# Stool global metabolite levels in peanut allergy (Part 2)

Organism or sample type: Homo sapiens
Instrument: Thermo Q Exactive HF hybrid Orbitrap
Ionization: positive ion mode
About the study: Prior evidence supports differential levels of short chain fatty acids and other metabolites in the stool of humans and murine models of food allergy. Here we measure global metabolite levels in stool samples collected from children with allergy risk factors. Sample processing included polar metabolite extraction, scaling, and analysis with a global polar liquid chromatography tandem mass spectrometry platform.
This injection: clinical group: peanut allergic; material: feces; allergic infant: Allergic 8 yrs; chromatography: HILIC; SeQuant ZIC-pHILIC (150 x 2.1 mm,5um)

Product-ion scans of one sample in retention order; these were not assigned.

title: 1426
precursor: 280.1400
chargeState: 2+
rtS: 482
mass_to_charge: [55.0551, 72.0815, 84.0815, 118.0865, 130.0864, 216.1232, 234.1336, 244.1180, 262.1286, 280.1390]
y: [4, 11, 6, 9, 5, 20, 9, 30, 100, 12]

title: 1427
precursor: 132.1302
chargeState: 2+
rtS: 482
mass_to_charge: [69.0707, 86.0971]
y: [14, 100]

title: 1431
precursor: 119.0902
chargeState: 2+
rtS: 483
mass_to_charge: [58.0660, 59.0694, 59.0740, 60.0772, 72.0817, 73.0849, 78.4413, 78.4678, 89.6102, 119.0902]
y: [6, 8, 4, 8, 10, 33, 1, 1, 1, 100]

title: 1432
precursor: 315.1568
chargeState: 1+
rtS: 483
mass_to_charge: [60.0817, 104.1075, 184.0639, 297.1168, 315.1587]
y: [7, 33, 100, 5, 1]

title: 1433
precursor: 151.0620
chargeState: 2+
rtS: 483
mass_to_charge: [56.0504, 57.0537, 61.0115, 62.0149, 102.0556, 103.0588, 104.0533, 105.0572, 134.0354, 151.0621]
y: [57, 69, 49, 32, 11, 22, 32, 99, 100, 39]

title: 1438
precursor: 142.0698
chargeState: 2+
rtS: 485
mass_to_charge: [79.7222, 79.7284, 81.0455, 82.0432, 82.0487, 83.2761, 95.0610, 96.0643, 124.0593, 142.0699]
y: [3, 3, 14, 4, 30, 3, 3, 17, 100, 31]

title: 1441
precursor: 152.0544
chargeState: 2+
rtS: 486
mass_to_charge: [56.0504, 63.0073, 74.0244, 89.0230, 102.0555, 104.0533, 106.0491, 134.0605, 135.0275, 152.0552]
y: [78, 56, 7, 6, 22, 10, 100, 9, 65, 26]

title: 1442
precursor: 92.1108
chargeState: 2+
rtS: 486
mass_to_charge: [61.0653, 69.6175, 72.5468, 72.5782, 72.5824, 74.0875, 78.9942, 82.5419, 86.3495, 92.1109]
y: [22, 8, 9, 8, 9, 85, 9, 8, 10, 100]

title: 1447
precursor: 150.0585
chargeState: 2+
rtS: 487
mass_to_charge: [56.0504, 61.0115, 74.0245, 74.0609, 84.0450, 87.0270, 102.0555, 104.0534, 133.0320, 150.0584]
y: [69, 44, 5, 5, 2, 8, 23, 100, 68, 22]

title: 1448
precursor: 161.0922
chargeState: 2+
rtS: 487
mass_to_charge: [78.6667, 85.9835, 85.9917, 86.3569, 90.0557, 100.0763, 107.8701, 115.0872, 143.0815, 161.0919]
y: [3, 3, 3, 3, 100, 3, 3, 19, 4, 72]

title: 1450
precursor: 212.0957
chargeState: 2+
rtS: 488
mass_to_charge: [58.0661, 72.0816, 85.0292, 88.0764, 90.0921, 91.0396, 123.0114, 145.0499, 163.0606, 212.0953]
y: [5, 4, 1, 1, 3, 1, 3, 1, 2, 100]

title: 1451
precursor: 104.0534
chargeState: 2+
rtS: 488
mass_to_charge: [56.0504, 61.0115, 86.0608, 104.0534]
y: [36, 100, 1, 1]

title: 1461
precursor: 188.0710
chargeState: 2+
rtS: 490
mass_to_charge: [91.0548, 115.0546, 117.0576, 118.0655, 142.0653, 143.0731, 144.0809, 146.0602, 170.0603, 188.0708]
y: [12, 11, 4, 44, 5, 13, 19, 100, 7, 69]

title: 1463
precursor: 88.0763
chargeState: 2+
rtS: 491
mass_to_charge: [68.0504, 70.0659, 88.0764]
y: [1, 26, 100]

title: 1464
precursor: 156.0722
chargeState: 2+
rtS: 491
mass_to_charge: [60.0575, 63.0182, 77.0282, 78.0679, 91.0403, 95.0247, 107.0659, 109.0638, 138.0487, 156.0721]
y: [76, 46, 5, 5, 7, 6, 23, 100, 69, 23]

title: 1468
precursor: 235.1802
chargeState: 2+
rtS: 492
mass_to_charge: [58.0660, 86.0972, 235.1807]
y: [7, 100, 42]

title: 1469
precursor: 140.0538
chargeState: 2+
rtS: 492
mass_to_charge: [66.0347, 67.0381, 68.0504, 69.0538, 93.0452, 94.0486, 95.0613, 96.0642, 122.0436, 140.0540]
y: [1, 2, 1, 1, 5, 25, 2, 11, 52, 100]

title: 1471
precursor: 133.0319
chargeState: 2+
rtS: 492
mass_to_charge: [58.9959, 61.0115, 70.0741, 85.0113, 85.0290, 86.0971, 87.0270, 87.1003, 105.0011, 133.0319]
y: [8, 62, 9, 6, 14, 13, 100, 55, 6, 70]

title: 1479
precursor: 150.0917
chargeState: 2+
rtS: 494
mass_to_charge: [56.0504, 61.0115, 74.0245, 74.0608, 84.0451, 85.0292, 87.0270, 102.0554, 104.0534, 133.0320]
y: [69, 44, 5, 5, 2, 1, 7, 22, 100, 69]

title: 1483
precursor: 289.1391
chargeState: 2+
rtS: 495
mass_to_charge: [133.0760, 145.0764, 147.0916, 175.0869, 211.1082, 217.0974, 235.1075, 253.1187, 271.1289, 289.1396]
y: [5, 3, 3, 3, 3, 4, 4, 5, 12, 100]

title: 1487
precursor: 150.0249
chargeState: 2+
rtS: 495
mass_to_charge: [56.0504, 61.0115, 74.0245, 74.0608, 84.0450, 85.0291, 87.0270, 102.0555, 104.0534, 133.0320]
y: [66, 45, 5, 5, 2, 2, 8, 22, 100, 69]

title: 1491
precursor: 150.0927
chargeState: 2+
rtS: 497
mass_to_charge: [56.0504, 61.0115, 74.0245, 74.0608, 84.0452, 85.0292, 87.0270, 102.0555, 104.0534, 133.0320]
y: [72, 47, 5, 5, 2, 2, 8, 23, 100, 69]

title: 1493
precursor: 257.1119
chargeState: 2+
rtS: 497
mass_to_charge: [81.0453, 81.0706, 96.0812, 97.0654, 123.0555, 124.0761, 141.1018, 151.0866, 239.1032, 257.1133]
y: [4, 2, 2, 3, 2, 3, 3, 6, 3, 100]

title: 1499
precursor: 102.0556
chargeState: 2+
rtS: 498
mass_to_charge: [56.0504, 74.0068, 74.0245, 74.0609, 78.3714, 81.8931, 84.0451, 85.9723, 102.0554, 107.8712]
y: [100, 30, 37, 22, 3, 3, 11, 3, 49, 3]

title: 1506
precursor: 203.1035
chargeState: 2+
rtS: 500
mass_to_charge: [60.0452, 70.0659, 84.0815, 116.0709, 119.0857, 140.1071, 157.1337, 159.1169, 185.0922, 203.1031]
y: [23, 31, 100, 71, 25, 99, 17, 19, 9, 36]

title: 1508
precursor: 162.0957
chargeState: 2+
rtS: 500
mass_to_charge: [84.0450, 86.3551, 90.0555, 91.0590, 98.0606, 116.0500, 116.0710, 126.0559, 144.0658, 162.0959]
y: [57, 22, 75, 67, 68, 24, 94, 44, 100, 79]

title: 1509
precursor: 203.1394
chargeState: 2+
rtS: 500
mass_to_charge: [60.0452, 70.0659, 84.0814, 116.0709, 119.0858, 140.1071, 157.1337, 159.1168, 185.0922, 203.1391]
y: [22, 27, 90, 67, 21, 100, 15, 19, 12, 46]

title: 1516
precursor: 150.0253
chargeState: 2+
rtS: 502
mass_to_charge: [56.0504, 61.0115, 74.0244, 74.0608, 84.0450, 85.0291, 87.0270, 102.0555, 104.0534, 133.0319]
y: [74, 54, 6, 6, 3, 2, 9, 22, 100, 72]

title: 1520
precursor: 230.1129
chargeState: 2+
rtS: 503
mass_to_charge: [70.0659, 116.0707, 125.0713, 171.0765, 184.1091, 195.0765, 196.0606, 212.1041, 213.0871, 230.1147]
y: [23, 5, 3, 7, 4, 9, 15, 3, 10, 100]

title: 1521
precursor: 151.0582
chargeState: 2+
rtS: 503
mass_to_charge: [56.0504, 57.0537, 61.0115, 62.0113, 62.0153, 103.0589, 104.0533, 105.0571, 134.0353, 151.0620]
y: [51, 54, 42, 10, 26, 25, 29, 100, 96, 30]

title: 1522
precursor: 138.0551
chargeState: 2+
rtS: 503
mass_to_charge: [65.0394, 67.0551, 69.0343, 91.0403, 92.0500, 93.0578, 94.0657, 96.0450, 110.0605, 138.0551]
y: [1, 1, 1, 1, 6, 1, 11, 5, 6, 100]

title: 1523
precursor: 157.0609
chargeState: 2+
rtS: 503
mass_to_charge: [81.0456, 82.0532, 83.0610, 111.0557, 139.0500, 157.0609]
y: [2, 23, 23, 100, 1, 72]

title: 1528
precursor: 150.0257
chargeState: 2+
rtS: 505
mass_to_charge: [56.0503, 61.0115, 74.0244, 74.0608, 84.0452, 85.0291, 87.0269, 102.0554, 104.0533, 133.0319]
y: [70, 51, 6, 5, 3, 2, 7, 23, 100, 69]

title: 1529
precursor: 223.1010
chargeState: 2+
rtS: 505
mass_to_charge: [85.0482, 97.0482, 126.0553, 127.0587, 138.0549, 139.0586, 145.0690, 169.0690, 187.0796, 205.0900]
y: [17, 18, 19, 51, 19, 100, 42, 44, 72, 56]

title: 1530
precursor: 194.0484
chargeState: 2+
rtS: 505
mass_to_charge: [58.9959, 100.0220, 112.0219, 130.0322, 146.0271, 148.0429, 158.0271, 176.0378, 176.0916, 194.0482]
y: [18, 42, 13, 13, 100, 8, 65, 18, 8, 33]

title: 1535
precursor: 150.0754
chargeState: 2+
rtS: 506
mass_to_charge: [56.0504, 61.0115, 74.0244, 74.0608, 84.0449, 85.0291, 87.0269, 102.0555, 104.0533, 133.0319]
y: [76, 48, 6, 5, 2, 2, 8, 22, 100, 71]

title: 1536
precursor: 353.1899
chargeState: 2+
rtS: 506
mass_to_charge: [86.0971, 96.0451, 126.0553, 132.1019, 138.0551, 144.0657, 168.0658, 186.0764, 204.0869, 222.0973]
y: [23, 14, 15, 16, 23, 13, 11, 36, 100, 67]

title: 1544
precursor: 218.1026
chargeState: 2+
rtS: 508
mass_to_charge: [70.0660, 74.0608, 84.0452, 116.0710, 117.0744, 126.0916, 154.0864, 172.0970, 200.0918, 218.1021]
y: [26, 16, 17, 25, 29, 21, 98, 95, 38, 100]

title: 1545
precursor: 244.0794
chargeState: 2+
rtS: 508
mass_to_charge: [81.9571, 84.0452, 97.0292, 107.8610, 112.0510, 130.0498, 210.7170, 226.0693, 227.1033, 244.0794]
y: [1, 1, 1, 1, 4, 3, 1, 8, 1, 100]

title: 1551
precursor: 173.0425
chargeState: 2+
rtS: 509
mass_to_charge: [69.0707, 70.0659, 78.3426, 84.0451, 86.0971, 95.0610, 130.0499, 131.0452, 132.1021, 173.0422]
y: [6, 1, 1, 2, 100, 4, 7, 2, 43, 63]

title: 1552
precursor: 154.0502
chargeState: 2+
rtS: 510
mass_to_charge: [80.0502, 81.0342, 96.0449, 108.0446, 109.0526, 110.0606, 126.0553, 126.0917, 136.0396, 154.0500]
y: [3, 1, 5, 3, 14, 2, 2, 2, 2, 100]

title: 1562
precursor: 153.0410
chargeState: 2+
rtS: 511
mass_to_charge: [55.0299, 81.0090, 82.0408, 83.0246, 107.0525, 108.0197, 110.0353, 128.0458, 136.0142, 153.0408]
y: [6, 2, 4, 2, 1, 1, 34, 4, 4, 100]

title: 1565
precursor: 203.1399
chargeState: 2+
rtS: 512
mass_to_charge: [60.0452, 70.0659, 84.0815, 116.0709, 130.0868, 140.1070, 157.1336, 167.0814, 185.0923, 203.1386]
y: [31, 51, 61, 100, 4, 72, 11, 3, 16, 36]

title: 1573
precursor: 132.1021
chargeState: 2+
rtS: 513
mass_to_charge: [69.0707, 86.0971, 132.1019]
y: [10, 100, 5]

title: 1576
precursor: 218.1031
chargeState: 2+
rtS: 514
mass_to_charge: [70.0659, 74.0607, 84.0450, 116.0707, 117.0744, 126.0915, 154.0862, 172.0968, 200.0920, 218.1020]
y: [22, 15, 16, 26, 27, 20, 100, 97, 37, 94]

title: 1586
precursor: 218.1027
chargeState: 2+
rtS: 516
mass_to_charge: [70.0659, 74.0608, 84.0451, 116.0708, 117.0745, 126.0915, 154.0863, 172.0968, 200.0915, 218.1018]
y: [20, 14, 17, 28, 29, 18, 100, 89, 27, 82]

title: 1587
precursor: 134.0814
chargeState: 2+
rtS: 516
mass_to_charge: [56.0504, 74.0244, 74.0607, 84.0450, 85.4697, 86.0606, 88.0763, 102.0554, 107.8701, 134.0811]
y: [64, 12, 15, 7, 3, 4, 100, 31, 3, 17]

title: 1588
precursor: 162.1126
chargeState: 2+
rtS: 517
mass_to_charge: [58.0660, 59.0738, 60.0816, 73.0290, 86.0606, 98.0607, 116.0709, 132.0657, 144.0655, 162.1125]
y: [22, 10, 1, 1, 1, 1, 6, 1, 1, 100]

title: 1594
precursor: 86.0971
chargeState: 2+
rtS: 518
mass_to_charge: [54.1223, 56.0502, 57.0582, 58.0661, 69.0707, 75.4782, 78.8000, 82.3457, 82.5512, 86.0970]
y: [4, 4, 19, 11, 61, 4, 5, 4, 4, 100]

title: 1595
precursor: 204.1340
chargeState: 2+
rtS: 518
mass_to_charge: [60.0452, 84.0451, 96.0449, 98.0606, 126.0551, 138.0550, 144.0656, 168.0655, 186.0761, 204.1347]
y: [7, 20, 25, 12, 44, 100, 47, 25, 21, 11]

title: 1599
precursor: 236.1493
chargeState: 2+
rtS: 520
mass_to_charge: [57.0344, 58.0660, 59.0740, 60.0818, 86.0971, 86.3555, 87.1003, 120.0658, 218.1023, 236.1495]
y: [3, 10, 2, 1, 25, 1, 14, 1, 3, 100]

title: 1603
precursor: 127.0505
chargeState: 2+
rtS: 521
mass_to_charge: [54.0348, 81.0454, 99.0556, 127.0504]
y: [1, 100, 1, 31]

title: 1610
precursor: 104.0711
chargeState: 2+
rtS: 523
mass_to_charge: [56.0504, 57.0345, 58.0660, 61.0116, 77.9349, 78.9707, 86.0609, 86.3519, 104.0711, 107.8691]
y: [10, 4, 100, 30, 3, 4, 10, 4, 44, 4]

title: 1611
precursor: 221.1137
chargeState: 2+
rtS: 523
mass_to_charge: [56.0503, 74.0608, 86.0607, 88.0223, 102.0555, 120.0658, 130.0654, 175.0874, 203.1024, 221.1133]
y: [55, 100, 16, 16, 7, 39, 7, 22, 36, 14]

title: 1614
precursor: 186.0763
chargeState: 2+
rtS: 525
mass_to_charge: [81.0342, 84.0450, 96.0449, 97.0289, 98.0606, 126.0551, 138.0551, 144.0656, 168.0656, 186.0761]
y: [7, 7, 27, 8, 15, 32, 100, 57, 21, 36]

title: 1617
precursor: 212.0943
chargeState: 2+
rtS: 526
mass_to_charge: [58.0660, 72.0816, 80.0501, 87.0447, 90.0919, 108.0448, 123.0113, 126.0552, 194.0812, 212.0946]
y: [4, 4, 1, 6, 3, 4, 3, 4, 6, 100]

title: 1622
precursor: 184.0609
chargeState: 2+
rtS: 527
mass_to_charge: [58.0659, 65.0394, 80.0501, 92.0501, 95.0609, 138.0552, 138.1027, 156.0656, 166.0499, 184.0606]
y: [5, 6, 6, 7, 6, 13, 14, 9, 14, 100]

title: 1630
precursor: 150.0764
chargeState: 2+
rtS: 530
mass_to_charge: [56.0504, 61.0115, 72.0452, 73.0291, 84.0451, 87.0268, 102.0554, 104.0533, 132.0655, 133.0319]
y: [74, 52, 25, 9, 6, 6, 24, 100, 6, 69]

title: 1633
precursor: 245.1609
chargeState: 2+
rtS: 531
mass_to_charge: [70.0659, 71.0499, 112.0875, 115.0870, 116.0706, 158.0927, 175.1189, 186.1124, 228.1343, 245.1609]
y: [30, 5, 5, 4, 5, 7, 8, 9, 12, 100]

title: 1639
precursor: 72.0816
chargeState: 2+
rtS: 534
mass_to_charge: [53.0394, 55.0551, 56.0504, 57.0582, 72.0815]
y: [5, 100, 5, 29, 83]

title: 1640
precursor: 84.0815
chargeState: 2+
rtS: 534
mass_to_charge: [55.0552, 56.0503, 67.0552, 78.2218, 78.2282, 81.6248, 81.7987, 81.8137, 84.0815, 96.2135]
y: [1, 17, 1, 1, 1, 1, 1, 1, 100, 1]

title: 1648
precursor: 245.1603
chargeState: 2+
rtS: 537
mass_to_charge: [70.0659, 71.0499, 115.0868, 116.0705, 158.0927, 175.1190, 185.1288, 186.1131, 228.1339, 245.1609]
y: [27, 4, 3, 3, 8, 8, 4, 8, 12, 100]

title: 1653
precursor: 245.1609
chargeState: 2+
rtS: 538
mass_to_charge: [70.0659, 71.0499, 115.0866, 116.0706, 158.0924, 175.1192, 185.1291, 186.1126, 228.1343, 245.1610]
y: [27, 4, 4, 4, 9, 9, 5, 9, 14, 100]

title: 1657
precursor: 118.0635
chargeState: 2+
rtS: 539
mass_to_charge: [55.0551, 57.0580, 72.0815]
y: [16, 1, 100]

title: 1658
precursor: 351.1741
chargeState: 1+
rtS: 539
mass_to_charge: [56.0504, 84.0814, 130.0864, 204.0864]
y: [2, 46, 100, 2]

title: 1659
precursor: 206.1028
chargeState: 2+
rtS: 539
mass_to_charge: [56.0503, 84.0450, 96.0814, 132.0445, 142.0861, 160.0968, 170.0814, 178.0496, 188.0923, 206.1023]
y: [15, 34, 29, 38, 25, 55, 56, 30, 26, 100]

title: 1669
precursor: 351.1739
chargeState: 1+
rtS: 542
mass_to_charge: [56.0503, 84.0815, 130.0865, 204.0873]
y: [2, 43, 100, 2]

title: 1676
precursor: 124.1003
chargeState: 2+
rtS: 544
mass_to_charge: [59.0686, 61.0653, 77.0920, 124.1004]
y: [17, 2, 100, 3]

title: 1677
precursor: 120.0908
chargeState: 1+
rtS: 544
mass_to_charge: [55.0551, 56.0585, 57.0618, 72.0816, 73.0849, 74.0820, 74.0882, 103.0550, 107.8792, 120.0908]
y: [17, 3, 2, 100, 12, 3, 17, 3, 1, 2]

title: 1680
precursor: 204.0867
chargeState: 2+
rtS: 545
mass_to_charge: [84.0451, 96.0450, 97.0291, 98.0606, 126.0552, 138.0551, 144.0656, 168.0656, 186.0761, 204.0869]
y: [33, 25, 7, 10, 59, 100, 39, 25, 21, 13]

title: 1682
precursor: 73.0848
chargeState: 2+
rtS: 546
mass_to_charge: [54.0428, 55.0550, 56.0585, 57.0537, 57.0581, 58.0615, 73.0849, 77.9360, 85.6248, 86.3571]
y: [4, 10, 100, 3, 8, 19, 72, 1, 1, 1]

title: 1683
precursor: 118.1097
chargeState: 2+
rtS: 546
mass_to_charge: [55.0551, 57.0582, 72.0816]
y: [16, 1, 100]

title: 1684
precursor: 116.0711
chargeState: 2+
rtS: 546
mass_to_charge: [70.0659, 116.0710]
y: [100, 29]

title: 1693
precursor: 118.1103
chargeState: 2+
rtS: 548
mass_to_charge: [55.0551, 57.0582, 72.0815]
y: [15, 1, 100]

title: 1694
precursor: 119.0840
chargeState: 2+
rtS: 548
mass_to_charge: [55.0551, 56.0584, 58.0615, 72.0816, 73.0849]
y: [6, 18, 1, 28, 100]

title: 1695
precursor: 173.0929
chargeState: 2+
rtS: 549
mass_to_charge: [70.0659, 77.9335, 85.9701, 86.0969, 113.0171, 116.0709, 127.0869, 132.1020, 155.0274, 173.0923]
y: [48, 1, 1, 8, 1, 100, 11, 4, 3, 44]

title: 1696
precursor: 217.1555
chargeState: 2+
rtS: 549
mass_to_charge: [71.0499, 84.0815, 129.1025, 130.0865, 147.1128, 154.1228, 181.1331, 199.1441, 200.1283, 217.1548]
y: [6, 100, 84, 26, 37, 13, 7, 9, 6, 91]

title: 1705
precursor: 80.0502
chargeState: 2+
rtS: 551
mass_to_charge: [53.0395, 80.0502, 96.0450]
y: [2, 100, 1]

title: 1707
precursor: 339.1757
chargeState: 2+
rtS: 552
mass_to_charge: [72.0815, 96.0449, 118.0866, 126.0552, 138.0550, 144.0658, 168.0657, 186.0762, 204.0868, 222.0973]
y: [18, 13, 12, 19, 31, 13, 17, 38, 100, 63]

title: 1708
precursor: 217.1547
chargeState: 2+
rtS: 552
mass_to_charge: [71.0498, 84.0815, 129.1025, 130.0865, 147.1129, 154.1227, 181.1343, 199.1443, 200.1286, 217.1549]
y: [6, 100, 75, 23, 31, 13, 7, 10, 6, 82]

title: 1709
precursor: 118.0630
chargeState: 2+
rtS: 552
mass_to_charge: [55.0551, 57.0581, 72.0816]
y: [15, 1, 100]

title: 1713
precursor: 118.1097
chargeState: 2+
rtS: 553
mass_to_charge: [55.0551, 57.0581, 72.0816]
y: [14, 1, 100]

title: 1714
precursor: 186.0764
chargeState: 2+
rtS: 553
mass_to_charge: [60.0454, 84.0451, 96.0449, 97.0290, 98.0606, 126.0552, 138.0550, 144.0656, 168.0655, 186.0760]
y: [6, 10, 27, 8, 16, 31, 100, 59, 24, 36]

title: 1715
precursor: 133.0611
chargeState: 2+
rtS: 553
mass_to_charge: [73.0404, 75.1031, 78.4224, 81.9484, 86.0971, 87.0267, 87.1004, 89.8018, 90.0556, 115.0506]
y: [28, 9, 10, 10, 12, 10, 65, 9, 79, 100]

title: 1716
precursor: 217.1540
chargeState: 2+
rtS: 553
mass_to_charge: [71.0499, 84.0814, 129.1024, 130.0864, 147.1128, 154.1227, 181.1330, 199.1442, 200.1283, 217.1547]
y: [6, 100, 84, 24, 35, 16, 6, 10, 7, 85]

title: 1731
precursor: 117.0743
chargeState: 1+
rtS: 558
mass_to_charge: [70.0659, 71.0692, 117.0745]
y: [29, 100, 36]

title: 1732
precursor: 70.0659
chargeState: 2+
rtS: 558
mass_to_charge: [68.0502, 70.0659]
y: [2, 100]

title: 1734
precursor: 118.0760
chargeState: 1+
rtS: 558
mass_to_charge: [55.0551, 57.0581, 70.0659, 72.0816]
y: [14, 1, 3, 100]

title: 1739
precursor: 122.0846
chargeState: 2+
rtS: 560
mass_to_charge: [75.0764, 122.0847]
y: [100, 31]

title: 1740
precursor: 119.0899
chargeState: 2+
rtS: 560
mass_to_charge: [55.0552, 56.0585, 70.0659, 71.0692, 72.0816, 73.0848, 119.0899]
y: [5, 15, 2, 7, 27, 100, 4]

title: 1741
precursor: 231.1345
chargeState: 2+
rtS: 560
mass_to_charge: [70.0659, 84.0815, 116.0709]
y: [49, 1, 100]

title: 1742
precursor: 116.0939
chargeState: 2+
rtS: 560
mass_to_charge: [70.0659]
y: [100]

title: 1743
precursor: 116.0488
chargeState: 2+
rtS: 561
mass_to_charge: [70.0659]
y: [100]

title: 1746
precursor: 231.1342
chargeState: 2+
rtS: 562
mass_to_charge: [70.0660, 116.0710]
y: [47, 100]

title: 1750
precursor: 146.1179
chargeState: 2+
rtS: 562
mass_to_charge: [55.0551, 59.0501, 82.0658, 83.0497, 84.0815, 100.0762, 101.0602, 128.0712, 128.1071, 146.1176]
y: [18, 5, 41, 6, 13, 89, 33, 4, 11, 100]

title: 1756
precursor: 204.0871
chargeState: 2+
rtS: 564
mass_to_charge: [84.0451, 96.0450, 98.0605, 126.0551, 138.0550, 144.0656, 158.0812, 168.0655, 186.0762, 204.0869]
y: [22, 20, 12, 47, 100, 42, 9, 23, 33, 18]

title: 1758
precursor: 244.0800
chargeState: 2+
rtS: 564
mass_to_charge: [70.0659, 84.0451, 116.0707, 159.0622, 198.1317, 203.0526, 226.0688, 226.1190, 227.1030, 244.0792]
y: [3, 3, 1, 1, 1, 1, 9, 4, 4, 100]

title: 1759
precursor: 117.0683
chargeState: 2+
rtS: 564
mass_to_charge: [70.0659, 71.0692]
y: [26, 100]

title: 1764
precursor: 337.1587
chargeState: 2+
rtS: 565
mass_to_charge: [70.0659, 116.0709, 126.0554, 138.0553, 186.0757, 204.0865, 222.0968, 300.3188]
y: [50, 100, 1, 1, 2, 6, 5, 1]

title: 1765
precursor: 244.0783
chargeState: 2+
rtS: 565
mass_to_charge: [70.0659, 81.7872, 83.0611, 85.5929, 116.0712, 198.1318, 226.0691, 226.1184, 227.1022, 244.0793]
y: [2, 1, 1, 1, 1, 1, 9, 3, 4, 100]
